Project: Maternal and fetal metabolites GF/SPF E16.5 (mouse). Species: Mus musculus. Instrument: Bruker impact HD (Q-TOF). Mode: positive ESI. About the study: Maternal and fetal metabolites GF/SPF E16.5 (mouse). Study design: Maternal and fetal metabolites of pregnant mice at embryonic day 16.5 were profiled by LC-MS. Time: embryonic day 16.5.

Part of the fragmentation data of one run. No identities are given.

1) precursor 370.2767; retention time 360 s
90.040 8, 111.116 10, 116.055 9, 152.073 10, 163.056 11, 176.975 12, 266.288 9, 317.218 13, 348.244 10, 370.278 100

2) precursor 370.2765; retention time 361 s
83.085 9, 96.087 17, 158.963 13, 170.900 9, 264.073 13, 266.281 19, 267.289 9, 307.259 14, 368.176 9, 370.279 100

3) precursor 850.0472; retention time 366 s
184.072 18, 332.091 7, 451.956 8, 534.169 8, 675.980 10, 807.915 10, 808.001 100, 809.003 21, 848.122 8, 850.052 50

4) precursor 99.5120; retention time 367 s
77.999 47, 87.002 100, 88.003 49, 91.110 53, 96.009 64

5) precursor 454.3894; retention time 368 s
85.028 20, 97.105 2, 135.114 4, 137.060 2, 266.986 2, 298.957 2, 325.241 2, 387.003 3, 395.317 6, 454.391 100

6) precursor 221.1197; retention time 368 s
130.992 12, 143.088 10, 149.012 14, 176.098 10, 184.102 11, 185.139 14, 198.975 10, 201.157 10, 214.777 13, 221.120 100

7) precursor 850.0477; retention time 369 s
99.985 6, 184.069 6, 340.936 6, 406.837 8, 675.973 18, 808.001 100, 809.005 18, 809.996 7, 847.079 7, 850.050 47

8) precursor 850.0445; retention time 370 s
184.079 19, 389.987 7, 457.233 8, 543.949 7, 563.962 9, 675.982 39, 765.971 8, 807.999 100, 809.021 12, 850.042 39

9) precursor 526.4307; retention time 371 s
89.060 17, 133.085 26, 177.108 13, 195.124 10, 327.203 61, 341.318 10, 398.775 17, 429.475 15, 509.418 18, 526.425 100

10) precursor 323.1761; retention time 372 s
177.071 7, 196.078 9, 207.060 9, 223.081 8, 235.084 19, 251.080 58, 252.084 43, 253.095 21, 265.099 32, 323.175 100

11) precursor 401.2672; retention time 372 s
84.968 9, 128.059 8, 134.082 9, 205.172 8, 310.146 8, 331.170 9, 348.842 7, 399.261 16, 399.301 21, 401.264 100

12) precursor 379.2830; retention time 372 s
85.059 19, 119.088 24, 131.078 20, 133.101 20, 161.097 19, 175.151 29, 203.178 20, 287.233 51, 364.970 18, 379.282 100

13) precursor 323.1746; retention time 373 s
221.079 4, 235.087 13, 236.078 4, 238.088 5, 251.082 27, 252.090 46, 253.095 7, 265.093 20, 308.151 11, 323.174 100

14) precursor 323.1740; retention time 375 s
221.036 11, 225.075 14, 235.083 17, 251.083 28, 252.088 74, 265.096 17, 266.107 20, 308.153 16, 321.230 11, 323.175 100

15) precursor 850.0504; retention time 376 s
224.997 6, 388.004 7, 471.967 6, 631.641 6, 675.975 7, 675.999 8, 808.005 100, 809.005 11, 809.346 6, 850.043 31

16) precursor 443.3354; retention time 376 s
80.947 11, 213.106 7, 224.930 7, 237.044 8, 240.984 8, 311.880 9, 314.002 7, 365.323 8, 433.853 8, 443.335 100

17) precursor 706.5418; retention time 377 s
98.990 7, 184.073 100, 185.075 11, 214.160 6, 231.118 5, 292.242 6, 369.051 5, 664.079 9, 703.565 8, 706.540 56

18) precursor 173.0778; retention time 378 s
125.968 10, 126.970 3, 131.929 11, 132.959 7, 138.070 6, 150.011 9, 154.963 4, 159.106 8, 173.077 100

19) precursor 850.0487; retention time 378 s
184.890 5, 431.903 5, 563.973 9, 675.060 5, 675.981 8, 676.987 7, 807.928 11, 808.005 100, 808.999 18, 850.052 43

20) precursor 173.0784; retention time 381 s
125.966 5, 131.930 11, 132.930 5, 149.966 5, 153.961 5, 154.961 5, 159.935 7, 167.972 11, 170.052 7, 173.079 100

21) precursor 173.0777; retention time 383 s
112.076 7, 132.002 6, 133.930 10, 143.108 8, 149.938 9, 154.972 7, 167.970 11, 173.078 100

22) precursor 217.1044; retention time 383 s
117.966 15, 118.087 15, 133.930 24, 151.926 11, 171.105 16, 179.075 10, 184.956 10, 191.114 15, 196.985 12, 217.103 100

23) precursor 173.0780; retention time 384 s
144.051 6, 149.965 5, 151.939 7, 153.977 8, 155.975 13, 167.968 5, 173.078 100

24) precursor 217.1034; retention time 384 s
133.929 16, 135.927 5, 151.942 8, 152.974 7, 161.039 5, 175.081 5, 176.955 4, 192.971 6, 210.924 8, 217.104 100

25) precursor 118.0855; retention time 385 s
85.943 6, 100.035 4, 118.086 100

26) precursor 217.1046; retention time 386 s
128.987 8, 133.927 16, 141.000 5, 149.070 8, 151.946 8, 174.951 12, 176.949 5, 184.145 5, 191.966 7, 217.102 100

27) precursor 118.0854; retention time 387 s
116.970 18, 117.072 7, 117.960 12, 118.060 5, 118.085 100

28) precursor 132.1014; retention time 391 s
86.097 91, 88.004 17, 91.006 15, 100.942 14, 106.014 14, 110.019 11, 111.020 27, 120.023 15, 130.075 14, 132.100 100

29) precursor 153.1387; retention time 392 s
115.960 10, 124.094 9, 153.137 100

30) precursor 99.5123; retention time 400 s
74.941 36, 88.025 52, 96.012 66, 97.010 100

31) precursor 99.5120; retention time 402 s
87.003 67, 92.944 65, 96.007 80, 97.010 100, 97.067 90

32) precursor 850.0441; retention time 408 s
184.075 7, 248.919 5, 478.383 5, 520.174 5, 563.971 7, 675.972 7, 808.003 100, 809.003 20, 846.544 6, 850.043 33

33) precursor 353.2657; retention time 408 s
238.073 10, 239.078 29, 251.081 7, 252.089 6, 329.162 5, 331.304 5, 350.707 4, 351.203 27, 351.246 9, 353.267 100

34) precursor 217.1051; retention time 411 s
148.101 10, 151.945 5, 173.074 8, 192.967 8, 217.105 100

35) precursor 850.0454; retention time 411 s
267.063 5, 411.955 6, 522.204 8, 675.829 9, 675.945 8, 675.996 8, 808.004 100, 809.006 19, 847.596 8, 850.048 45

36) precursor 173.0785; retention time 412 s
90.947 15, 116.105 7, 130.941 11, 131.931 5, 148.976 7, 149.948 13, 149.972 9, 153.962 6, 155.975 7, 173.078 100

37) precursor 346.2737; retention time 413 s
104.997 62, 106.073 80, 109.101 60, 129.068 62, 143.089 82, 149.131 100, 175.156 68, 176.153 68, 213.095 60, 326.401 70

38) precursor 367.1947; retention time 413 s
97.099 5, 117.068 10, 133.105 4, 161.120 4, 207.138 5, 211.092 4, 221.087 4, 252.990 4, 325.332 5, 367.197 100

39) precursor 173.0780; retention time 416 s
125.962 11, 148.974 11, 149.918 10, 151.941 9, 155.967 9, 156.894 16, 166.948 17, 167.977 26, 171.065 11, 173.078 100

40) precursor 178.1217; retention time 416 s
90.946 5, 91.052 7, 119.048 7, 123.091 7, 134.083 11, 134.992 7, 135.923 6, 139.994 6, 153.935 9, 178.118 100

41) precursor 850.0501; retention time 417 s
184.073 16, 254.964 8, 313.275 8, 329.845 8, 367.946 8, 484.719 9, 563.977 10, 808.008 100, 809.013 24, 850.054 33

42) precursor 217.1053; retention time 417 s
102.053 7, 133.929 18, 139.018 7, 149.018 11, 157.970 5, 172.886 6, 172.972 12, 194.984 11, 208.137 8, 217.102 100

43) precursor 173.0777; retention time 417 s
107.045 9, 131.929 13, 149.939 10, 150.010 8, 150.939 8, 153.961 12, 155.972 5, 156.899 18, 167.968 10, 173.079 100

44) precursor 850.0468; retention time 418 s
104.110 12, 245.931 11, 523.951 14, 528.752 10, 543.954 11, 675.974 14, 807.998 100, 809.006 31, 846.289 11, 850.039 39

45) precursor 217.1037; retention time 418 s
133.936 8, 151.938 20, 151.966 9, 167.021 8, 169.988 11, 176.976 8, 192.977 11, 195.095 12, 201.125 11, 217.103 100

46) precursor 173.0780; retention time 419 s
109.967 8, 110.977 7, 111.077 7, 128.990 8, 143.058 14, 149.941 16, 150.022 5, 166.950 5, 167.944 8, 173.078 100

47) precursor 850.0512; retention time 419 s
228.908 8, 245.937 10, 618.695 9, 655.980 10, 675.985 23, 807.999 100, 808.076 8, 809.002 28, 819.520 7, 850.040 46

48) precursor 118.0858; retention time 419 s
78.998 4, 118.084 100

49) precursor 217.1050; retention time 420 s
133.933 11, 133.973 5, 140.994 5, 151.933 7, 169.943 6, 169.960 6, 174.958 11, 184.087 7, 192.973 7, 217.105 100

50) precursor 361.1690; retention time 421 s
164.999 17, 181.025 16, 189.004 36, 199.000 21, 199.020 27, 225.026 24, 263.051 19, 335.815 18, 359.161 43, 361.164 100

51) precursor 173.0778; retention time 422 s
95.091 16, 102.947 8, 119.017 5, 131.089 9, 131.927 7, 138.096 9, 143.093 12, 153.961 6, 159.067 15, 173.080 100

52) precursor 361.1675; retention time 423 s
155.002 28, 166.997 26, 181.014 28, 187.006 26, 203.016 36, 223.028 24, 227.033 25, 237.041 25, 359.160 63, 361.167 100

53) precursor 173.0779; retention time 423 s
95.082 8, 113.963 12, 117.039 8, 130.963 9, 131.950 14, 149.942 12, 149.961 10, 151.069 9, 168.962 8, 173.076 100

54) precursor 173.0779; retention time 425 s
89.940 7, 111.984 11, 125.964 9, 132.895 10, 151.963 11, 154.962 10, 167.976 6, 169.949 9, 173.077 100

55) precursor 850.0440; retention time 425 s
184.069 10, 319.933 8, 431.946 8, 452.958 8, 563.973 7, 674.332 7, 807.996 100, 808.997 17, 810.006 10, 850.045 31

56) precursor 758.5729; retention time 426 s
125.000 8, 184.074 100, 185.077 6, 199.113 3, 656.038 3, 696.482 3, 754.536 3, 755.544 8, 756.487 2, 758.569 42

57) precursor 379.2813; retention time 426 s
190.953 7, 205.043 8, 235.944 8, 309.156 10, 312.877 13, 335.295 15, 338.175 8, 374.276 12, 377.137 9, 379.276 100

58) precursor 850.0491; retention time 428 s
184.072 8, 339.941 7, 379.278 6, 655.973 7, 675.970 10, 807.866 6, 808.003 100, 809.009 8, 810.009 7, 850.043 37

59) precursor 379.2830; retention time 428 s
181.006 7, 276.911 7, 300.191 6, 337.165 10, 337.206 8, 342.152 7, 376.786 8, 377.181 7, 377.278 23, 379.283 100

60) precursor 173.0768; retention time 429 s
86.953 8, 167.954 10, 173.077 100
